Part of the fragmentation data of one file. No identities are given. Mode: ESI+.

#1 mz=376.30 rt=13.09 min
(360.2553, 23), (359.3135, 84), (358.3068, 86), (357.3912, 73), (333.2955, 35), (332.2824, 100), (330.1539, 15), (299.2953, 15), (292.1732, 33), (289.1108, 22), (285.1149, 20), (262.0573, 19), (260.2402, 27), (258.2360, 15), (249.3130, 21), (247.9700, 32), (246.9779, 18), (245.9889, 29), (245.1033, 29), (243.9583, 39), (214.1796, 15), (213.1373, 24)

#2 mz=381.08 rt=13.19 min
(366.1953, 11), (364.0757, 63), (363.1299, 100), (362.1290, 80), (345.1927, 16), (337.1622, 15), (336.1915, 30), (335.2651, 21), (321.0486, 11), (320.2054, 14), (307.3391, 11), (306.3157, 13), (297.2172, 17), (283.1454, 14), (267.2178, 14), (265.2582, 13), (253.2957, 14), (251.1665, 17), (246.1457, 11), (233.1536, 26), (212.9884, 16), (156.0177, 17)

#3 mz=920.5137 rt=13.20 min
(905.5332, 22), (904.5415, 88), (903.5436, 90), (902.5767, 54), (877.4801, 13), (876.4817, 23), (875.5071, 16), (793.5183, 10), (792.4933, 17), (775.4532, 9), (774.5055, 13), (646.4039, 23), (624.3852, 33), (623.3923, 100), (610.3812, 16), (609.3243, 60), (606.3506, 13), (552.3470, 23), (482.4229, 9), (481.3311, 34), (464.3232, 24), (412.2644, 19)

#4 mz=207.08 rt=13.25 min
(193.0053, 2), (191.1480, 2), (190.1565, 7), (189.0471, 100), (188.0833, 23), (179.1893, 6), (178.1482, 4), (176.1107, 3), (170.9828, 1), (165.0333, 2), (164.2014, 3), (162.1973, 15), (158.0214, 1), (156.0898, 1), (147.9727, 1), (137.1117, 7), (135.1567, 18), (134.0865, 2), (131.0619, 1), (122.8832, 46), (95.0328, 2), (84.0597, 6)

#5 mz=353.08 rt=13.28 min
(336.1313, 16), (335.0919, 93), (334.1012, 100), (323.3355, 7), (316.2986, 22), (309.1697, 12), (308.2585, 36), (307.1370, 8), (306.1722, 14), (295.2229, 9), (294.3137, 7), (292.0669, 13), (290.1037, 9), (281.1155, 9), (267.2251, 14), (262.0978, 10), (237.1135, 21), (235.2834, 7), (224.1165, 9), (223.1440, 20), (221.1942, 9), (156.1036, 12)

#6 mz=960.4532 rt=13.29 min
(944.4789, 25), (943.5043, 88), (942.5392, 100), (941.5405, 94), (940.5485, 47), (930.5579, 15), (917.4937, 25), (916.5054, 82), (915.5291, 81), (914.5828, 78), (913.6527, 39), (898.5984, 17), (897.6079, 15), (833.5901, 20), (832.4973, 52), (831.4722, 24), (830.5000, 43), (814.4933, 29), (813.5363, 16), (812.4651, 27), (786.5157, 29), (784.5404, 21)

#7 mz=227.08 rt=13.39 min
(210.2481, 19), (209.1346, 100), (208.0959, 15), (183.1131, 3), (182.1249, 22), (178.1374, 2), (166.0616, 4)

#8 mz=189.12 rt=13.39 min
(172.0794, 100), (171.0984, 21), (130.1348, 9), (117.1455, 2)

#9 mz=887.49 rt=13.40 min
(871.5132, 9), (870.4513, 51), (869.4683, 91), (868.5232, 24), (857.4274, 17), (851.4337, 13), (844.5341, 29), (843.5103, 88), (842.6979, 20), (841.6863, 11), (826.5015, 10), (825.4628, 29), (817.4524, 27), (816.3851, 100), (799.4305, 12), (798.4725, 19), (772.5123, 12), (770.4822, 16), (740.5182, 8), (670.4205, 16), (590.3184, 9), (393.2659, 12)

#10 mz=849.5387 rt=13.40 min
(832.4453, 70), (831.2408, 74), (830.2648, 100), (826.2794, 15), (806.3209, 15), (802.9991, 15), (786.1721, 22), (776.1624, 27), (764.0002, 22), (760.6344, 19), (748.2219, 16), (730.6970, 24), (726.3994, 17), (721.7836, 17), (720.4952, 17), (700.8964, 16), (645.1432, 20), (644.2498, 21), (554.2087, 16), (552.4664, 67), (502.9651, 15), (484.3965, 24)

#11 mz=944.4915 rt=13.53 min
(931.5255, 9), (930.4744, 30), (929.4540, 100), (928.4814, 63), (916.5524, 14), (910.5096, 8), (904.5414, 10), (903.5262, 27), (902.4966, 75), (901.5126, 51), (885.5551, 12), (884.5061, 18), (819.5709, 15), (818.5294, 45), (817.7966, 13), (801.5009, 11), (800.4878, 26), (799.6893, 7), (772.4775, 22), (756.5315, 7), (672.4236, 12), (644.4296, 7)

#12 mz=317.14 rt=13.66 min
(300.1528, 59), (299.1401, 93), (274.1615, 100), (272.2462, 3), (254.1947, 2), (249.0719, 3), (248.0335, 1), (233.0364, 1), (227.2362, 1), (226.1736, 1), (217.2563, 2), (215.2052, 5), (196.2435, 1), (161.1666, 10), (158.1750, 1), (144.0967, 33)

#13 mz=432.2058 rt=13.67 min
(422.0619, 7), (415.2200, 42), (414.1326, 100), (413.3349, 65), (396.2715, 7), (395.0407, 8), (387.2140, 8), (385.9581, 13), (385.0002, 21), (372.1738, 6), (347.0497, 11), (314.2931, 7), (313.1333, 6), (311.2599, 45), (303.0989, 7), (301.9457, 11), (269.2144, 7), (262.0372, 28), (249.2267, 8), (245.9768, 68), (224.1257, 14), (207.0724, 12)

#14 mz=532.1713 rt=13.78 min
(515.1955, 15), (514.2402, 76), (513.2181, 56), (502.0907, 7), (488.1610, 9), (487.2569, 7), (471.2295, 7), (446.7126, 8), (431.1049, 8), (416.1880, 7), (404.2195, 8), (403.1862, 23), (402.1772, 13), (389.1532, 6), (385.2514, 7), (383.9660, 36), (381.0712, 11), (330.2364, 7), (329.1564, 100), (305.1322, 7), (289.0987, 7), (248.9969, 11)

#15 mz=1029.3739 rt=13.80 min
(1012.4122, 7), (1011.5159, 28), (1010.6808, 23), (986.9736, 4), (984.5330, 8), (970.2784, 36), (969.2413, 100), (927.3801, 4), (926.5421, 5), (909.1827, 4), (904.2532, 5), (868.3212, 13), (867.3304, 32), (858.2655, 5), (849.2689, 15), (843.4116, 5), (840.1310, 6), (807.4056, 6), (706.2954, 6), (705.2103, 17), (699.4015, 4), (687.3402, 10)

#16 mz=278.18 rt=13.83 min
(262.1545, 3), (261.1000, 13), (260.2028, 100), (259.1451, 32), (255.0407, 3), (250.2150, 3), (249.1972, 3), (247.8391, 6), (241.2560, 2), (236.1451, 3), (235.1553, 13), (234.2077, 9), (232.9693, 11), (232.1859, 11), (207.2008, 3), (206.2086, 5), (203.1755, 2), (194.0455, 2), (173.0831, 3), (160.1831, 2), (136.0383, 3), (115.0561, 3)

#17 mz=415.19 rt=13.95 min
(398.0533, 100), (397.2238, 99), (396.2166, 56), (380.3697, 14), (379.2571, 16), (370.1122, 15), (369.1000, 21), (368.0767, 38), (355.1926, 13), (354.1797, 10), (346.9926, 14), (330.9870, 15), (330.0500, 30), (329.2431, 20), (326.3145, 11), (311.2901, 35), (300.2213, 13), (286.1282, 19), (268.1378, 11), (267.1285, 21), (265.0048, 27), (246.1496, 17)

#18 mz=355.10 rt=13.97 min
(338.2332, 25), (337.2258, 100), (336.1876, 44), (326.4031, 10), (324.3821, 9), (311.2157, 20), (308.1529, 10), (298.3004, 35), (296.2980, 19), (266.2065, 38), (255.0723, 12), (253.2294, 12), (250.1034, 19), (240.3007, 17), (224.2412, 15), (219.0794, 12), (208.1381, 57), (192.0174, 14), (171.1355, 18), (155.9738, 42), (150.9256, 20), (140.0813, 33)

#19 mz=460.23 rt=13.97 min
(451.0051, 3), (450.1026, 6), (443.2887, 39), (442.2390, 13), (441.1605, 8), (436.8986, 9), (426.3865, 7), (425.4377, 6), (400.2954, 5), (399.3031, 10), (330.3725, 4), (329.2791, 25), (321.1826, 4), (313.1682, 7), (312.2693, 35), (311.2749, 100), (295.1511, 6), (294.2205, 15), (252.2595, 3), (251.2773, 4), (249.0863, 4), (223.1516, 3)

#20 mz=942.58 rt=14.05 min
(927.4510, 41), (926.4966, 55), (925.5186, 100), (924.5696, 55), (923.5959, 12), (912.5137, 11), (900.5682, 29), (899.4661, 58), (898.4907, 74), (897.5229, 55), (881.5486, 12), (880.5018, 11), (816.5593, 27), (815.4845, 19), (814.4043, 60), (798.5839, 20), (797.4834, 14), (796.4668, 33), (770.4310, 17), (768.4672, 32), (668.3056, 18), (640.5441, 12)

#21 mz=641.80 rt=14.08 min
(625.1837, 25), (624.1345, 100), (623.1915, 99), (622.5189, 71), (612.3977, 14), (598.2681, 27), (597.2188, 24), (596.3804, 39), (580.5383, 13), (539.1611, 12), (537.0459, 14), (528.1289, 12), (527.1132, 25), (526.1384, 21), (513.3762, 13), (512.6081, 13), (511.5072, 20), (509.7203, 11), (493.9633, 11), (485.2334, 13), (453.2549, 11), (431.0387, 11)

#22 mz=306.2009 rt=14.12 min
(299.7844, 11), (297.3111, 2), (296.3593, 5), (291.0648, 14), (289.1554, 4), (288.2592, 11), (287.1507, 9), (284.8170, 4), (277.1199, 1), (276.0164, 2), (262.3094, 1), (261.1851, 1), (248.2154, 2), (247.1205, 1), (246.2117, 4), (237.0951, 3), (203.0640, 6), (201.1454, 2), (189.1951, 2), (188.1737, 100), (176.0487, 3), (175.0748, 1)

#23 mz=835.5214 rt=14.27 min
(818.4222, 74), (817.3552, 100), (816.1581, 27), (799.3239, 28), (791.2753, 16), (790.3298, 20), (789.1013, 15), (760.0087, 13), (724.2697, 11), (717.1550, 10), (632.3650, 28), (631.1042, 13), (618.4277, 18), (608.2136, 11), (552.4357, 80), (538.3345, 58), (537.2766, 11), (424.3560, 24), (410.3276, 15), (407.2381, 16), (406.2394, 11), (393.3455, 10)

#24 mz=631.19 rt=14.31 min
(614.1240, 24), (613.1746, 85), (612.1333, 100), (587.2462, 15), (586.2704, 16), (569.4573, 13), (557.9999, 20), (545.7519, 19), (543.1569, 12), (531.0543, 37), (529.9304, 15), (512.4032, 15), (503.2312, 16), (502.2968, 16), (501.2033, 13), (494.1812, 25), (470.2373, 14), (468.3079, 18), (442.0934, 14), (404.0415, 31), (384.0547, 26), (365.3504, 13)

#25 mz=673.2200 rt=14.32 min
(656.2804, 21), (655.2258, 100), (654.1410, 89), (629.3742, 48), (628.2966, 45), (627.1949, 17), (611.2359, 17), (600.2566, 18), (587.7017, 14), (582.2274, 15), (574.2874, 17), (572.1696, 16), (559.6238, 14), (558.3390, 16), (557.4840, 15), (556.7634, 18), (555.2416, 14), (537.4670, 18), (536.4196, 30), (535.3406, 16), (510.3289, 32), (509.1942, 21)

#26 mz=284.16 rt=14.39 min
(268.2035, 31), (267.1569, 47), (266.1614, 75), (265.1455, 100), (257.2481, 20), (241.1631, 10), (239.1381, 11), (238.0448, 17), (236.9514, 16), (225.2866, 10), (224.2277, 12), (214.9711, 9), (212.1484, 36), (211.1326, 9), (208.1518, 8), (195.1804, 9), (194.1351, 14), (170.1672, 13), (166.1190, 18), (154.0411, 13), (152.0662, 10), (151.1506, 10)

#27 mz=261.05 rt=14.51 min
(244.1762, 100), (243.1872, 61), (242.1878, 43), (227.2069, 8), (225.1141, 4), (217.1134, 12), (215.2235, 5), (202.1338, 5), (201.2208, 14), (199.1404, 6), (193.0291, 6), (192.1165, 3), (190.2233, 7), (184.1708, 3), (183.1355, 4), (174.8631, 4), (156.0867, 4), (148.1167, 7), (140.1021, 4), (132.1205, 5), (129.1257, 13), (124.9737, 4)

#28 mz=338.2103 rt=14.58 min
(329.6717, 7), (321.2897, 59), (320.1835, 64), (319.1073, 100), (303.2979, 12), (293.1667, 9), (292.1862, 8), (279.2373, 8), (278.3240, 8), (276.2251, 29), (265.0330, 10), (261.9626, 15), (257.2108, 24), (249.0501, 12), (248.0591, 7), (222.9969, 16), (217.1573, 10), (209.0355, 9), (208.0111, 53), (191.2052, 7), (174.8845, 26), (156.1782, 10)

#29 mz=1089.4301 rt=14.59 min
(1072.7804, 26), (1071.0009, 29), (1070.1526, 50), (1066.2872, 27), (1045.7350, 33), (1044.7810, 38), (1029.4468, 25), (1004.6377, 27), (1003.6067, 55), (986.4980, 32), (985.4243, 51), (917.3676, 48), (900.6055, 46), (899.5151, 63), (831.4562, 52), (813.3671, 100), (745.4597, 75), (727.3802, 40), (659.3508, 40), (641.3167, 74), (573.4415, 30), (555.2797, 49)

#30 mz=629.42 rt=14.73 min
(612.1347, 37), (611.1646, 83), (610.1236, 100), (585.2977, 16), (584.3881, 16), (582.9506, 14), (582.0092, 14), (569.1689, 13), (555.2413, 13), (544.9942, 14), (544.2504, 10), (514.1965, 13), (513.3718, 11), (509.2353, 11), (500.4573, 12), (499.4055, 24), (482.2944, 22), (481.0693, 26), (441.2391, 11), (440.2283, 22), (406.0753, 14), (402.1248, 20)

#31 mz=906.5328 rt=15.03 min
(888.5796, 30), (887.6332, 80), (886.7169, 84), (885.9354, 63), (885.0746, 19), (869.5693, 13), (861.4689, 15), (860.4915, 48), (859.4877, 73), (858.4366, 22), (841.4109, 18), (777.6237, 14), (776.4703, 31), (775.4884, 23), (759.4420, 14), (758.4061, 16), (730.4561, 16), (729.1780, 14), (630.3082, 12), (610.3256, 31), (609.2863, 100), (592.2722, 14)

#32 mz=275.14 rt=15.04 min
(259.3275, 7), (258.2569, 11), (257.1782, 23), (256.1637, 38), (245.1923, 4), (230.2914, 4), (229.2332, 4), (228.1205, 6), (216.1210, 4), (215.1329, 30), (214.1705, 5), (206.9942, 9), (203.1840, 4), (191.1219, 14), (186.1763, 10), (185.1586, 4), (175.2155, 14), (171.0179, 14), (158.1278, 15), (157.1435, 100), (156.0609, 89), (130.1611, 4)

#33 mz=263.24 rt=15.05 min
(247.1255, 72), (246.1391, 37), (245.1164, 75), (244.1562, 57), (236.1315, 5), (235.1402, 23), (234.1588, 18), (226.0322, 14), (221.2227, 9), (220.2030, 33), (219.1887, 80), (218.1606, 21), (217.1859, 100), (215.9858, 7), (206.1956, 6), (205.1396, 8), (203.0726, 16), (202.1603, 8), (192.1430, 9), (191.1175, 9), (136.0420, 6), (130.1556, 5)

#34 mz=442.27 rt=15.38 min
(434.2666, 14), (425.3143, 53), (424.2525, 23), (423.1967, 47), (408.2975, 10), (397.1934, 8), (395.0776, 5), (382.3865, 7), (381.2638, 7), (380.3863, 5), (369.9953, 9), (329.2099, 71), (326.2399, 5), (312.2332, 11), (311.2510, 100), (309.0995, 7), (295.2247, 6), (294.2305, 16), (279.0435, 8), (251.1697, 6), (250.2112, 5), (249.2274, 7)

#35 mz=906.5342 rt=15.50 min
(890.6245, 15), (889.4457, 37), (888.4801, 37), (871.5873, 7), (870.5297, 7), (861.5515, 5), (760.5188, 6), (710.3259, 4), (632.3307, 14), (610.2626, 26), (609.3226, 100), (593.3912, 4), (592.2347, 13), (591.2993, 6), (564.3417, 5), (552.3251, 4), (481.3513, 20), (464.3392, 13), (463.2676, 8), (446.2678, 4), (412.2667, 9), (335.3375, 6)

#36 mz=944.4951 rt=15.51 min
(928.4447, 22), (927.5000, 75), (926.6783, 62), (925.8877, 9), (914.6300, 13), (901.5665, 20), (900.6514, 100), (899.7042, 80), (883.6571, 12), (882.7518, 17), (817.6560, 17), (816.6948, 56), (816.0464, 7), (799.6571, 12), (798.6976, 27), (771.7506, 10), (770.6641, 31), (754.7487, 10), (670.6305, 17), (647.5275, 8), (642.6679, 9), (450.5027, 8)

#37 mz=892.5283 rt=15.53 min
(875.4781, 36), (874.5684, 36), (873.7985, 8), (872.6736, 3), (857.5273, 4), (856.5809, 9), (848.5389, 3), (847.5264, 7), (846.5792, 4), (764.5089, 5), (746.4945, 7), (618.3802, 15), (609.3403, 100), (594.4297, 4), (592.3447, 13), (591.4123, 4), (552.3917, 4), (481.4040, 15), (464.4603, 9), (463.4190, 7), (412.2844, 8), (335.3297, 6)

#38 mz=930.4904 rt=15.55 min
(914.5563, 29), (913.4941, 97), (912.5317, 88), (911.5444, 57), (910.5667, 35), (900.3890, 21), (887.4919, 34), (886.4739, 100), (885.5037, 74), (884.5255, 56), (883.4666, 31), (868.5836, 22), (803.4429, 27), (802.5284, 56), (801.7194, 25), (800.5729, 26), (785.5089, 18), (784.4764, 35), (782.5427, 17), (756.5181, 28), (754.5414, 17), (656.4520, 17)

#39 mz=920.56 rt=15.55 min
(903.4930, 79), (902.5627, 80), (901.6769, 20), (900.7184, 11), (885.5375, 8), (884.5940, 10), (876.4993, 34), (875.5033, 39), (874.5149, 14), (858.6014, 8), (792.5703, 32), (791.7477, 9), (774.5334, 21), (746.5165, 9), (646.3502, 25), (623.3934, 100), (609.3580, 32), (606.4777, 11), (552.3445, 19), (481.4160, 30), (464.2733, 20), (412.3563, 15)

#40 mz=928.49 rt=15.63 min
(912.5079, 29), (911.5183, 100), (910.5759, 67), (898.5287, 9), (893.4979, 11), (885.5361, 29), (884.5631, 98), (883.5950, 61), (867.5726, 16), (866.5731, 26), (801.4789, 27), (800.5553, 58), (799.9176, 9), (783.4869, 16), (782.5237, 32), (755.5582, 15), (754.5279, 32), (738.5446, 10), (671.5025, 10), (654.3927, 24), (626.4872, 13), (434.2959, 10)

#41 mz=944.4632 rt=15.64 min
(929.5172, 21), (928.4807, 54), (927.5028, 100), (926.5275, 60), (914.5789, 12), (902.5453, 22), (901.5245, 49), (900.5325, 97), (899.5464, 47), (883.5585, 18), (882.5153, 19), (818.5312, 14), (817.4792, 28), (816.4727, 57), (799.5101, 18), (798.5157, 30), (772.4954, 9), (771.5341, 12), (770.5209, 28), (754.4997, 11), (670.4190, 13), (450.3757, 10)

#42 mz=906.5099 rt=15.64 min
(890.5046, 16), (889.5002, 35), (888.5156, 25), (871.5509, 5), (870.5610, 6), (862.5509, 3), (861.5555, 4), (760.4760, 4), (633.4629, 4), (632.3887, 11), (611.3845, 4), (610.3943, 25), (609.4134, 100), (593.3854, 4), (592.3303, 11), (591.3914, 4), (552.3832, 4), (481.3992, 12), (464.3718, 9), (463.3213, 4), (412.3896, 6), (335.2405, 4)

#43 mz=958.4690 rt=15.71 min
(942.5248, 21), (941.4818, 96), (940.5562, 68), (939.7172, 16), (938.7407, 10), (928.5737, 16), (922.5259, 7), (915.5890, 15), (914.5325, 100), (913.5688, 59), (912.7378, 15), (897.5022, 11), (896.5170, 14), (831.5410, 16), (830.3846, 78), (813.4497, 11), (812.4618, 36), (784.3762, 38), (768.4221, 13), (684.3566, 21), (656.5060, 10), (450.3306, 9)

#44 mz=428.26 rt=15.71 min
(412.3096, 9), (411.3499, 57), (410.2603, 5), (409.2137, 4), (394.3593, 13), (393.2515, 3), (383.2093, 4), (382.0706, 2), (376.2336, 4), (368.2808, 5), (366.3471, 3), (330.2330, 12), (329.2417, 74), (313.2703, 2), (312.2403, 19), (311.2437, 100), (295.1873, 7), (294.3120, 16), (265.1457, 8), (251.2957, 4), (247.1338, 3), (183.1709, 3)

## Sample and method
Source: Bacillus
Acquired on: LTQ FT
Material: bacterial colony
Method: nanoDESI LTQ FT
Study: MS/MS networking guided analysis of molecule and gene cluster families - Figure 1
